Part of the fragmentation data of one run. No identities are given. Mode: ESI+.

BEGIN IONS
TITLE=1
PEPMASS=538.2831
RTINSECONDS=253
110.075 141
120.087 59
130.084 63
136.073 61
147.087 54
148.006 815
149.007 63
181.098 733
182.095 57
185.100 102
229.157 70
248.174 999
249.130 53
249.176 212
276.165 200
396.261 64
410.084 74
484.248 68
501.369 65
502.254 175
503.253 62
522.337 55
END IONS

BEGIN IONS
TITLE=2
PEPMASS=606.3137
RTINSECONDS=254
116.075 36
120.085 39
123.045 55
205.131 44
206.118 999
207.123 106
220.133 36
222.113 65
236.126 67
263.133 34
277.189 629
278.193 68
293.184 103
295.164 37
327.129 36
440.199 37
440.251 658
441.247 159
442.261 41
458.214 46
458.262 315
459.271 151
END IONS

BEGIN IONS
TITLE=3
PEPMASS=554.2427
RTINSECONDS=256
86.102 114
112.089 95
120.083 253
131.087 119
136.083 118
170.062 85
178.091 86
183.155 140
215.135 166
229.153 87
233.166 178
244.138 87
246.165 91
254.205 87
304.175 122
347.201 90
518.221 162
536.245 301
537.237 103
551.343 87
552.292 86
554.245 999
END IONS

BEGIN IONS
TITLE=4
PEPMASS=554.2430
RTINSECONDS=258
96.042 49
120.084 60
130.055 41
132.081 33
136.038 40
148.004 43
169.092 39
169.132 42
175.125 43
180.102 32
185.166 35
229.153 39
233.164 58
257.122 35
283.176 37
299.177 32
393.191 33
518.220 43
536.232 313
537.246 76
538.242 49
554.241 999
END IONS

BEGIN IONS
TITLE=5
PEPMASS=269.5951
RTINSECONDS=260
145.030 592
146.032 83
150.069 107
151.118 94
159.122 98
177.057 999
192.067 100
199.982 85
200.985 97
210.018 111
226.014 111
235.013 132
235.973 78
236.001 127
237.004 117
253.027 271
253.065 90
254.009 190
255.019 203
256.012 139
259.032 130
267.182 87
END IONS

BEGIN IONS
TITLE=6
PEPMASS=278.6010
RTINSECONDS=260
136.054 84
145.029 157
171.002 63
177.029 65
177.056 999
178.061 60
199.981 104
215.027 54
216.028 56
228.031 60
231.056 60
234.950 67
235.015 136
236.000 98
240.022 56
248.131 125
253.023 125
254.010 267
255.017 219
256.025 76
268.047 130
271.035 57
END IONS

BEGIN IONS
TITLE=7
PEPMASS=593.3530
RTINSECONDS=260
116.077 152
120.085 161
129.106 109
142.126 152
143.123 148
177.059 141
187.145 628
188.158 129
215.138 658
254.149 160
263.141 497
272.161 219
276.147 179
277.155 112
385.239 118
463.182 139
468.249 178
554.242 999
555.240 322
572.255 423
573.259 156
591.314 771
END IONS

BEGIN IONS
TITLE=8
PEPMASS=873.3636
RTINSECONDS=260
139.080 72
229.150 88
237.075 68
244.124 88
376.217 79
433.171 999
434.173 392
436.182 77
437.210 71
441.201 126
444.245 68
463.140 105
463.182 921
464.180 190
465.186 107
487.257 63
511.215 63
561.242 62
604.332 70
684.269 69
721.438 72
869.973 68
END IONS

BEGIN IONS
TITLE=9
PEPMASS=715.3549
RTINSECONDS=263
120.087 99
159.094 144
187.108 180
200.103 65
227.109 69
229.161 66
244.133 103
245.129 98
274.135 70
284.143 185
342.166 70
415.209 68
432.225 110
451.178 91
463.201 70
470.218 88
529.280 146
566.206 73
598.270 79
698.355 102
713.272 65
715.358 999
END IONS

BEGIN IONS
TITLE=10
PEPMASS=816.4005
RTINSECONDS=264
129.069 64
228.134 155
246.143 314
247.152 92
256.141 99
260.142 84
263.137 81
277.160 67
284.139 514
288.134 158
315.139 89
328.158 66
343.151 72
367.185 64
385.189 180
412.196 586
529.273 999
530.277 438
531.287 65
554.254 72
619.268 68
816.404 139
END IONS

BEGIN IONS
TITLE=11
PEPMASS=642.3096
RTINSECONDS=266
110.075 64
120.045 43
151.089 41
171.123 44
173.096 47
180.107 129
229.162 61
261.168 44
263.141 41
265.146 45
335.173 42
339.190 44
350.143 47
351.150 42
406.121 71
410.125 49
443.531 42
520.235 41
524.232 45
546.848 49
625.247 51
642.314 999
END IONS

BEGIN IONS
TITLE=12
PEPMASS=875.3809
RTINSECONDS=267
130.065 36
147.082 33
159.095 38
208.071 35
229.154 58
230.159 28
245.125 32
261.155 33
263.139 29
279.083 33
295.225 37
301.107 27
312.128 33
480.280 32
489.308 28
499.678 28
547.143 31
620.568 27
679.303 35
763.322 36
873.384 40
875.380 999
END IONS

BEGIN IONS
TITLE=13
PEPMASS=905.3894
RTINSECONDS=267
141.053 8
150.055 9
213.125 10
229.155 18
244.130 10
261.155 8
263.138 17
325.161 8
352.032 9
374.245 14
375.243 13
378.230 9
454.224 8
487.165 9
505.219 9
511.285 11
512.296 9
578.247 8
593.333 10
689.338 8
902.439 9
905.395 999
END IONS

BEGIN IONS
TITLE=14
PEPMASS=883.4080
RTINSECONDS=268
137.062 42
229.157 79
250.138 46
267.172 95
298.104 37
315.131 121
319.214 39
323.091 461
324.090 72
374.242 53
411.191 46
422.159 106
439.186 308
440.185 97
493.200 50
589.254 207
590.251 57
593.331 35
617.248 999
618.251 299
619.244 59
879.212 35
END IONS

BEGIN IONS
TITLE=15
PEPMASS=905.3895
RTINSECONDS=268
131.056 11
207.068 18
229.155 28
263.140 19
265.154 12
293.151 13
337.076 12
374.238 12
416.216 12
424.116 12
432.216 12
489.186 11
501.150 11
511.275 14
552.426 14
582.298 13
588.185 13
611.292 13
645.219 13
901.404 12
903.375 46
905.398 999
END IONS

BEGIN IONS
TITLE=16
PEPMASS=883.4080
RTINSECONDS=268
186.027 66
215.139 67
229.153 116
250.151 67
315.126 143
323.093 485
324.092 109
345.128 69
375.250 69
422.158 102
423.164 72
439.185 240
440.184 86
457.176 88
493.195 211
589.248 222
590.240 69
615.231 158
615.261 197
616.236 74
617.247 999
618.251 243
END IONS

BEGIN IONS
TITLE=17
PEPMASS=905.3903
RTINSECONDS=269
131.082 41
135.010 40
177.054 87
213.121 43
215.148 41
242.145 70
244.130 69
247.083 47
261.162 49
271.111 42
295.110 41
325.106 61
355.186 48
427.239 46
463.194 43
503.308 41
593.331 52
708.386 43
753.376 43
903.364 93
903.440 82
905.390 999
END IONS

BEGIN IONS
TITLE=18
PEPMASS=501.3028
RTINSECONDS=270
98.101 304
108.083 72
110.077 239
116.075 222
132.084 143
134.097 129
136.079 69
147.120 96
151.080 100
217.170 328
218.182 93
228.047 101
229.153 96
245.163 999
246.167 122
270.149 93
273.162 372
274.167 93
298.193 88
452.309 87
464.290 83
499.329 114
END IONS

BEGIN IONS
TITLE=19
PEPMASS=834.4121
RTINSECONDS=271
159.114 156
183.062 118
187.104 154
246.154 192
250.116 251
283.139 265
301.148 416
365.142 125
377.192 629
436.217 498
464.215 999
465.217 379
559.273 125
563.294 277
577.293 549
578.295 192
677.336 773
678.338 180
692.325 329
790.430 434
832.292 145
834.419 520
END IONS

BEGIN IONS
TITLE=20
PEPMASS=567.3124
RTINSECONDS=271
116.077 187
120.083 241
136.078 128
159.091 204
175.090 101
175.121 187
177.055 106
180.103 110
191.080 176
216.139 139
225.164 151
229.130 149
234.150 187
250.117 99
283.140 142
301.145 133
311.173 999
339.175 146
340.171 142
564.353 109
565.365 215
567.315 944
END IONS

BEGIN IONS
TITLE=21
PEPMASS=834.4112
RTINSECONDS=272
87.060 139
175.120 310
246.154 359
278.113 150
283.134 127
301.152 426
377.195 499
436.223 460
437.221 193
464.214 999
465.220 265
476.268 146
478.228 211
550.301 118
563.297 204
577.297 511
677.341 400
678.336 165
692.325 280
693.322 138
790.426 360
834.410 549
END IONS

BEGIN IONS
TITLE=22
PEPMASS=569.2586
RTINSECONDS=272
120.080 100
159.081 109
175.117 106
177.058 148
180.102 152
211.109 84
228.107 83
229.098 85
234.139 96
259.113 137
261.122 532
263.129 130
295.129 84
309.176 90
311.172 105
339.174 126
349.156 79
456.182 105
470.256 103
567.260 128
567.314 999
569.262 89
END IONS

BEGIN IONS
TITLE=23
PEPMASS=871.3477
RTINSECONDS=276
87.107 58
127.042 57
167.067 62
177.057 148
187.107 62
187.147 89
197.097 55
225.146 57
273.172 65
294.141 105
303.181 61
398.237 70
478.169 71
496.313 60
588.273 65
614.342 56
618.261 60
711.096 60
867.400 57
869.338 61
869.463 57
871.347 999
END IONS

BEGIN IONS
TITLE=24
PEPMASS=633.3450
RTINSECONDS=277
98.065 71
116.075 112
171.077 74
183.153 89
187.109 90
229.160 100
231.108 76
242.154 74
251.126 72
264.123 999
265.127 199
277.151 174
302.102 72
352.082 75
377.205 900
378.210 331
381.097 72
405.203 237
406.200 87
554.230 80
571.256 80
631.307 75
END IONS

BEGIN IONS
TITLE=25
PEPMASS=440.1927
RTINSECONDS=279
112.124 47
130.093 65
131.075 56
145.031 163
147.080 46
149.063 50
153.054 45
177.057 999
191.108 45
250.144 57
256.047 54
265.156 105
274.063 52
279.099 48
283.193 52
301.176 94
319.189 180
320.188 73
323.096 64
325.097 61
337.194 49
343.184 48
END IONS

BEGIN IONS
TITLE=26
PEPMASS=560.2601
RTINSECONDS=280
116.076 211
120.084 159
151.041 83
156.082 98
160.082 147
177.055 250
181.133 105
223.155 86
225.160 513
253.154 171
261.163 121
263.086 85
263.137 334
272.156 134
273.164 98
337.256 95
369.193 78
420.183 124
499.266 79
557.281 130
558.230 174
560.261 999
END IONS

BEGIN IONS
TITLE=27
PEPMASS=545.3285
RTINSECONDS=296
86.104 146
93.076 67
116.076 151
120.084 142
126.128 62
142.127 146
154.163 120
169.134 151
176.105 67
211.182 306
212.193 86
239.182 103
253.153 141
255.207 999
256.205 74
261.162 82
263.140 237
283.204 163
427.194 73
430.274 89
543.292 76
543.327 80
END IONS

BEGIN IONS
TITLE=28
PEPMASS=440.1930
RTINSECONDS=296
123.046 29
125.094 35
145.032 263
148.004 29
168.107 34
174.972 31
177.056 999
178.060 146
201.049 29
228.116 34
265.152 31
291.135 34
293.078 34
307.096 34
325.104 167
351.084 67
384.238 30
390.146 30
405.247 30
414.207 29
438.217 33
438.259 30
END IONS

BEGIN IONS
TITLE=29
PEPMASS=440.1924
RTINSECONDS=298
94.077 36
117.038 40
145.030 272
146.035 69
149.136 60
177.056 999
178.059 146
179.061 34
199.146 47
207.147 34
265.153 71
277.218 55
325.103 48
337.234 36
351.082 133
355.257 47
356.260 49
421.269 42
422.153 43
431.267 76
432.274 47
433.267 36
END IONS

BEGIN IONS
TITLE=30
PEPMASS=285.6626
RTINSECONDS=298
95.089 284
105.074 552
119.089 214
131.089 232
133.104 369
147.119 275
159.119 483
161.131 340
175.150 195
193.042 213
197.110 235
200.113 247
203.058 190
203.100 194
206.115 764
213.164 187
215.119 999
224.126 889
233.132 392
251.093 216
269.105 676
271.119 527
END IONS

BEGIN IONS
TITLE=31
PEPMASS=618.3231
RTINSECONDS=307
147.047 265
148.007 666
177.052 268
244.128 999
250.091 359
263.138 317
291.105 320
312.164 325
328.166 289
328.196 689
361.283 299
394.241 289
401.273 315
411.246 421
484.240 364
494.135 278
502.267 302
503.242 276
520.251 307
540.006 799
558.020 403
616.293 388
END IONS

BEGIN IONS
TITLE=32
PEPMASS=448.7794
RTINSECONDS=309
105.075 35
133.104 38
135.118 41
147.120 54
149.135 47
159.119 118
161.137 42
177.129 64
195.140 53
337.251 85
355.262 461
356.264 70
373.273 130
391.283 49
419.259 35
428.266 36
429.231 248
430.230 102
437.272 89
437.779 35
446.279 38
447.239 999
END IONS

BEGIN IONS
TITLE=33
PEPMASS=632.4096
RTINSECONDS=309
223.126 34
225.107 45
301.218 40
337.246 56
343.260 50
345.282 42
355.261 531
356.263 49
373.272 377
374.275 81
391.281 144
392.281 45
411.220 32
431.274 252
446.777 55
447.231 62
510.693 32
538.249 30
556.266 34
563.252 30
615.366 28
632.411 999
END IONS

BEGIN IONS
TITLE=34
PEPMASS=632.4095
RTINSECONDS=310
319.247 87
321.129 58
337.221 57
337.254 69
338.247 66
355.221 89
355.263 999
356.264 219
373.269 431
374.272 126
391.283 242
392.285 153
431.268 74
447.239 90
483.275 87
535.226 57
536.232 123
536.336 59
538.253 176
556.274 75
605.903 79
632.415 624
END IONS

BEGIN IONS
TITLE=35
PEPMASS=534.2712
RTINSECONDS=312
120.085 84
130.088 56
177.060 79
235.173 43
242.032 43
369.194 43
411.212 69
412.212 79
429.224 172
430.226 47
447.240 523
448.246 212
465.182 77
465.251 999
466.257 260
467.247 99
483.259 384
484.262 103
511.253 124
515.244 46
531.326 227
532.325 181
END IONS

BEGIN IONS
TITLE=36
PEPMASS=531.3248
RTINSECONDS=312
119.093 72
177.062 79
180.098 72
182.105 76
197.071 79
287.130 101
317.170 72
355.261 88
367.226 72
411.219 155
429.229 294
430.041 77
445.221 98
447.238 500
465.251 918
483.266 353
485.252 80
511.254 108
513.313 98
528.298 76
529.308 400
531.324 999
END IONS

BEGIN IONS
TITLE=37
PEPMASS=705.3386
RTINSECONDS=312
126.028 90
135.119 77
175.158 63
177.056 214
187.111 82
208.062 354
227.143 164
319.242 137
320.247 96
337.246 341
338.255 208
352.131 75
355.264 87
373.189 70
462.261 999
463.264 229
464.268 88
538.256 66
635.305 64
644.004 148
645.006 68
702.309 65
END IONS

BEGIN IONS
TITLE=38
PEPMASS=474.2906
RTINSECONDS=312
144.102 63
147.120 52
151.113 57
152.102 38
173.132 39
180.101 61
201.163 59
241.157 39
246.978 54
256.143 42
277.211 46
321.245 38
327.110 45
355.257 87
381.193 39
417.251 65
431.272 999
432.278 399
433.288 133
447.236 93
449.289 61
472.304 40
END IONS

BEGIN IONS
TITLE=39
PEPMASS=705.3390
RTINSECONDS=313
171.115 76
185.133 76
190.054 81
208.060 436
209.144 99
213.170 92
227.143 77
274.141 82
276.104 84
285.105 72
319.233 148
337.257 193
338.254 85
355.260 103
367.116 87
373.266 106
462.269 999
463.265 264
464.278 87
554.240 73
612.289 72
644.007 154
END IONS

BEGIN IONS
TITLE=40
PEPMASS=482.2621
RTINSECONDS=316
86.103 117
120.083 86
126.132 65
131.076 44
132.086 108
133.083 56
158.099 366
159.101 54
160.078 91
160.111 46
169.137 204
176.108 999
177.058 45
177.110 129
188.145 324
189.155 43
245.164 130
273.158 63
279.180 53
280.168 43
289.191 379
353.252 45
END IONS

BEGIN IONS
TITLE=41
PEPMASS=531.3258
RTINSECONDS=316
79.060 71
97.083 109
104.110 68
119.059 75
142.942 87
147.047 103
193.045 76
199.034 66
199.181 78
220.176 70
333.126 90
337.269 91
370.187 75
393.130 77
447.241 199
465.255 104
466.255 101
471.298 78
483.256 185
513.292 79
529.317 163
531.329 999
END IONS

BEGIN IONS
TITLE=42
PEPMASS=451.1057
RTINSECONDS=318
141.095 46
145.031 161
146.034 53
149.062 55
161.136 66
177.014 75
177.056 999
178.057 51
179.051 51
205.035 48
233.034 45
243.023 76
243.059 42
261.029 144
269.031 53
285.023 43
286.074 57
287.041 48
300.099 40
342.372 41
355.065 43
437.092 43
END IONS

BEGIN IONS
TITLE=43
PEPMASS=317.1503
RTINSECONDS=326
124.091 55
138.095 113
170.049 104
180.102 999
181.106 211
191.146 57
206.054 169
212.034 55
217.121 58
221.926 69
224.063 307
242.068 472
243.078 61
243.945 64
244.149 58
250.933 57
253.039 65
257.105 65
258.066 135
273.112 54
274.180 56
277.140 71
END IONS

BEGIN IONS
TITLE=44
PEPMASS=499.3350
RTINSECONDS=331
95.090 50
126.032 50
183.189 38
189.171 49
190.059 59
209.115 99
210.119 40
210.155 38
229.151 83
256.172 68
284.116 39
333.149 53
335.188 54
337.243 60
347.658 41
349.228 54
351.178 45
413.265 135
414.270 78
462.270 55
497.325 158
499.334 999
END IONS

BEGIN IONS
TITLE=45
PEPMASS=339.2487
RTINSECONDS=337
120.080 74
121.093 130
124.083 114
136.115 45
138.095 153
178.054 62
180.104 999
181.107 210
188.061 47
204.036 87
205.041 53
206.047 129
212.061 53
214.077 115
222.046 110
224.060 216
240.057 234
242.068 370
243.076 49
258.065 280
331.126 49
337.198 56
END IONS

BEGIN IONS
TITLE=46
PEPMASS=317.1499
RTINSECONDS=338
95.088 104
120.087 57
121.104 128
124.079 96
125.084 98
126.093 75
133.104 45
135.121 66
138.093 76
147.121 44
180.071 52
180.104 999
181.109 190
182.106 61
205.042 70
206.050 72
222.044 71
224.062 137
240.054 230
242.069 241
244.080 62
258.064 97
END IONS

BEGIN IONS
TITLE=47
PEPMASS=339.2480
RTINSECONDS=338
120.083 67
121.090 210
136.111 67
138.094 135
145.103 52
172.122 42
180.103 999
181.105 89
188.053 47
196.067 67
197.073 43
198.076 65
206.045 94
214.077 39
222.039 65
224.061 244
228.052 46
240.056 315
242.069 445
258.058 126
331.139 38
332.136 44
END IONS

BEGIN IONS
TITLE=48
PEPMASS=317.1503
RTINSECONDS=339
93.075 29
120.083 36
121.093 40
124.078 42
126.093 26
136.115 31
180.103 999
181.107 96
204.036 24
206.046 44
222.048 41
224.058 84
240.052 258
240.150 22
241.056 26
242.071 233
243.078 29
258.065 142
END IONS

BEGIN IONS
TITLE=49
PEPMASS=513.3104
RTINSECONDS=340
93.073 155
119.118 101
121.108 105
180.078 109
180.105 999
201.130 128
225.111 344
231.182 105
245.183 102
246.114 201
303.171 172
319.186 101
327.197 326
330.968 104
342.168 105
349.133 118
367.154 336
367.214 110
427.240 362
429.241 100
465.254 232
511.302 329
END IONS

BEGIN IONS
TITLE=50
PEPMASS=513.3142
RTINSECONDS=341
86.103 77
101.064 53
123.047 56
159.119 64
180.105 580
225.107 151
268.099 59
282.027 63
327.193 61
329.125 66
365.137 118
367.152 85
392.126 69
427.240 179
429.235 103
465.251 115
495.308 58
496.312 57
510.264 86
511.254 84
511.307 134
513.318 999
END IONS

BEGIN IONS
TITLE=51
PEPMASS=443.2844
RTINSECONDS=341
91.060 98
95.093 57
107.055 104
107.091 72
111.120 66
117.071 66
145.101 88
149.077 53
149.101 108
157.101 68
161.126 69
164.997 59
181.088 60
191.182 56
240.025 61
283.230 60
285.106 58
320.265 60
351.150 56
366.109 54
441.277 74
443.289 999
END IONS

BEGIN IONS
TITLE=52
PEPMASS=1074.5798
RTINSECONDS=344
244.129 999
245.131 181
246.140 44
263.135 77
315.169 64
357.211 251
358.216 70
412.219 68
462.227 54
542.239 42
569.330 77
570.328 41
577.298 100
681.332 46
716.389 47
716.420 50
792.265 42
831.461 181
832.455 42
832.496 81
918.803 42
960.529 53
END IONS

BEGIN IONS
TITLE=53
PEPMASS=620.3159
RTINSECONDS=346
148.007 777
153.096 193
202.083 298
217.160 188
230.043 819
313.156 189
315.161 213
377.242 270
395.254 265
396.256 173
455.977 261
475.994 298
477.981 325
484.242 362
502.261 417
503.264 299
520.269 179
521.279 334
538.263 229
540.007 999
558.017 370
620.320 366
END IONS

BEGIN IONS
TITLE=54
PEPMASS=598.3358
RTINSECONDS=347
109.107 46
147.116 45
162.057 999
163.062 111
177.060 49
180.104 484
181.106 75
190.051 456
191.054 99
199.147 65
208.061 526
209.068 66
209.115 43
209.136 66
227.146 43
303.172 90
319.246 54
337.252 130
338.256 51
355.258 47
462.263 310
463.266 62
END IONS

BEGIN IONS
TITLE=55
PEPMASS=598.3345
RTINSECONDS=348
121.103 124
126.028 85
133.106 78
162.057 999
163.064 135
177.047 61
180.103 788
181.107 231
190.054 504
199.151 76
208.059 465
209.135 77
225.163 67
227.142 130
241.193 81
303.163 147
319.241 103
337.250 193
338.248 104
339.255 98
462.261 348
463.274 137
END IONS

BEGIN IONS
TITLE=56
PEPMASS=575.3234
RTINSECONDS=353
104.990 56
116.078 104
158.100 189
172.116 155
206.100 241
229.157 170
271.180 999
272.186 255
299.173 488
317.167 86
319.182 308
320.185 56
321.170 61
345.126 67
345.173 54
347.178 98
348.177 72
412.255 77
413.261 76
433.279 54
447.165 55
493.177 54
END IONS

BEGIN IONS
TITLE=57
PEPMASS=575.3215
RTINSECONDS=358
116.074 40
120.083 33
124.115 41
147.040 28
158.100 90
172.115 120
174.111 40
177.056 40
197.172 28
203.117 36
206.101 96
229.158 60
230.162 31
271.180 999
272.182 139
299.173 373
300.175 97
319.186 244
320.196 38
347.174 45
412.262 50
573.335 29
END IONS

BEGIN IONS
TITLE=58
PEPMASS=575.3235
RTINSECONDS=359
116.076 77
124.117 74
158.101 81
172.118 94
203.122 28
206.099 127
229.154 43
271.180 999
272.183 121
299.174 330
300.178 72
319.182 235
320.188 48
347.180 35
412.257 37
413.267 26
END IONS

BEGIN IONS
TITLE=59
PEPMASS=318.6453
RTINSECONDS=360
133.103 124
145.103 108
147.119 110
159.123 129
160.129 102
165.097 125
185.133 127
199.149 228
200.146 91
210.045 118
213.162 137
228.055 148
238.038 297
246.014 193
254.034 296
254.203 92
256.051 516
257.056 95
264.016 320
282.029 999
283.033 166
300.036 246
END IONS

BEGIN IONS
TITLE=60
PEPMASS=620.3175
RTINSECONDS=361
148.004 40
162.061 71
177.055 38
177.094 39
208.059 73
230.043 999
231.050 96
395.258 55
413.265 285
414.259 64
415.976 38
430.242 36
437.196 68
438.194 38
455.977 41
475.991 36
477.998 62
484.233 77
502.264 109
520.273 33
540.003 180
620.320 727
END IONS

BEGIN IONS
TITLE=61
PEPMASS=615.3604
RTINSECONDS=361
109.106 68
121.104 62
148.005 225
162.057 362
163.062 67
190.053 298
208.061 999
209.063 191
245.150 68
313.159 58
319.252 59
328.724 71
355.269 366
419.189 66
437.177 103
449.123 76
458.972 62
463.273 93
480.278 63
484.290 68
502.252 67
596.347 74
END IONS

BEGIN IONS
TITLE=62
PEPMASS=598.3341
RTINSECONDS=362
135.124 63
146.062 64
162.056 999
163.065 154
180.102 181
185.133 68
190.052 625
208.062 719
209.069 164
209.139 65
211.153 64
213.163 111
227.148 72
228.180 65
273.192 79
337.254 189
355.260 606
356.266 122
423.252 54
437.200 139
462.269 125
463.265 66
END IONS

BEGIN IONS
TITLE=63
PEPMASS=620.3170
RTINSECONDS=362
109.035 50
148.007 100
162.053 53
177.056 39
230.042 999
231.049 137
232.045 35
341.171 35
355.258 45
393.966 38
413.261 241
414.275 61
431.275 80
437.191 100
475.984 40
477.982 43
502.267 69
520.284 49
539.282 36
540.005 162
558.027 36
620.318 559
END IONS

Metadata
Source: Mus musculus
Acquired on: maXis 4G
Study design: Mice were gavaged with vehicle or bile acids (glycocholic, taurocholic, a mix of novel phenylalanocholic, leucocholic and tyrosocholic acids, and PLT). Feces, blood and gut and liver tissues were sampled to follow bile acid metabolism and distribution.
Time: time point 3
Extract: methanol-water (7:3)
Material: feces
Treatment: vehicle
Title: Bile acids gavage experiment
